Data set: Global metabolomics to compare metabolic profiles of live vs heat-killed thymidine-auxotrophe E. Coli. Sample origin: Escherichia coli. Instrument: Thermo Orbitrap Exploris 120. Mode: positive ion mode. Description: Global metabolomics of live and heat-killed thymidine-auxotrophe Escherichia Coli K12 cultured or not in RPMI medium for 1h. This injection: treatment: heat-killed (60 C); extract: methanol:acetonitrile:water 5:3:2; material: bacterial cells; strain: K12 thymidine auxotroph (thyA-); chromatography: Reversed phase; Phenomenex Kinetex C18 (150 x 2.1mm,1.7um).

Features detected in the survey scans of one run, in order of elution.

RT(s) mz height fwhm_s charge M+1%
234 174.977 6.5e4 2 - -
234 359.819 1.5e5 6 - -
234 182.980 1.5e5 2 - -
235 82.022 1.2e5 4 - -
235 130.008 1.2e5 20 - -
235 312.943 9.2e4 5 - -
235 102.533 9.0e4 7 - -
235 123.049 8.8e4 2 - -
235 296.860 8.8e4 5 - -
235 285.894 2.8e5 10 - -
235 187.959 1.4e5 4 - -
235 200.991 1.4e5 4 - -
235 193.504 1.2e5 5 - -
235 173.001 1.1e5 6 - -
235 147.971 6.4e5 15 - -
235 99.011 5.6e5 11 - -
235 305.899 4.9e5 11 - -
235 104.031 1.4e5 3 - -
235 133.975 1.4e5 6 - -
235 182.980 1.4e5 2 - -
235 118.538 1.3e5 4 - -
235 295.871 1.3e5 9 - -
235 288.893 1.3e5 5 - -
235 170.469 1.2e5 3 - -
235 163.984 1.2e5 1 - -
235 300.921 9.3e4 7 - -
235 185.984 9.3e4 6 - -
235 454.293 8.5e4 3 - -
235 193.989 8.2e4 8 - -
235 100.112 6.5e4 4 - -
235 89.002 6.3e4 2 - -
235 326.920 2.2e5 6 - -
235 174.957 1.0e5 2 - -
235 120.037 1.0e5 2 - -
235 177.980 9.2e4 9 - -
235 163.491 7.7e4 2 - -
235 125.536 7.5e4 1 - -
235 373.887 6.7e4 3 - -
236 113.020 6.7e4 4 - -
236 131.035 2.5e5 2 - -
236 119.025 1.5e5 11 - -
236 154.986 1.5e5 2 - -
236 303.904 8.9e4 7 - -
236 117.025 8.5e4 3 - -
236 184.989 8.5e4 2 - -
236 120.536 1.3e5 2 - -
236 139.018 1.1e5 5 - -
236 74.060 9.6e4 4 - -
236 114.558 8.7e4 2 - -
236 196.997 6.4e4 2 - -
236 168.016 5.8e4 2 - -
237 246.863 1.2e5 2 - -
237 78.500 1.1e5 2 - -
237 118.017 1.0e5 2 - -
237 145.035 1.0e5 11 - -
237 250.973 9.5e4 6 - -
237 249.957 7.8e4 6 - -
237 279.857 7.0e4 4 - -
237 234.957 6.0e4 4 - -
237 92.006 5.4e4 4 - -
237 200.996 5.8e5 21 - -
237 181.996 1.6e5 8 - -
237 96.961 1.5e5 8 - -
237 94.547 1.3e5 4 - -
237 202.011 1.2e5 2 - -
237 167.982 1.0e5 4 - -
237 143.981 7.9e4 3 - -
237 402.821 7.3e4 3 - -
237 166.983 6.4e4 3 - -
237 394.788 6.2e4 2 - -
237 271.894 5.6e4 8 - -
237 332.911 5.2e4 2 - -
237 128.951 7.8e5 17 - -
237 299.913 4.3e5 12 - -
237 219.019 2.7e5 24 - -
237 184.961 2.2e5 10 - -
237 143.959 1.4e5 2 - -
237 114.961 8.0e4 5 - -
237 127.967 6.8e4 8 - -
237 238.462 5.0e4 2 - -
237 304.892 7.1e5 16 - -
237 294.863 3.1e5 22 - -
237 182.989 2.3e5 4 - -
237 141.049 5.7e4 2 - -
237 341.924 4.8e4 2 - -
237 199.000 4.8e4 2 - -
237 240.040 4.5e4 2 - -
238 114.964 4.0e5 17 - -
238 120.037 1.3e5 2 - -
238 247.468 9.3e4 3 - -
238 174.977 9.3e4 6 - -
238 134.477 7.2e4 3 - -
238 69.495 7.2e4 4 - -
238 217.003 6.3e4 4 - -
238 154.486 6.3e4 9 - -
238 123.049 5.6e4 1 - -
238 102.509 4.9e4 2 - -
238 371.315 4.8e4 1 - -
238 148.471 4.6e4 3 - -
238 154.967 2.5e5 11 - -
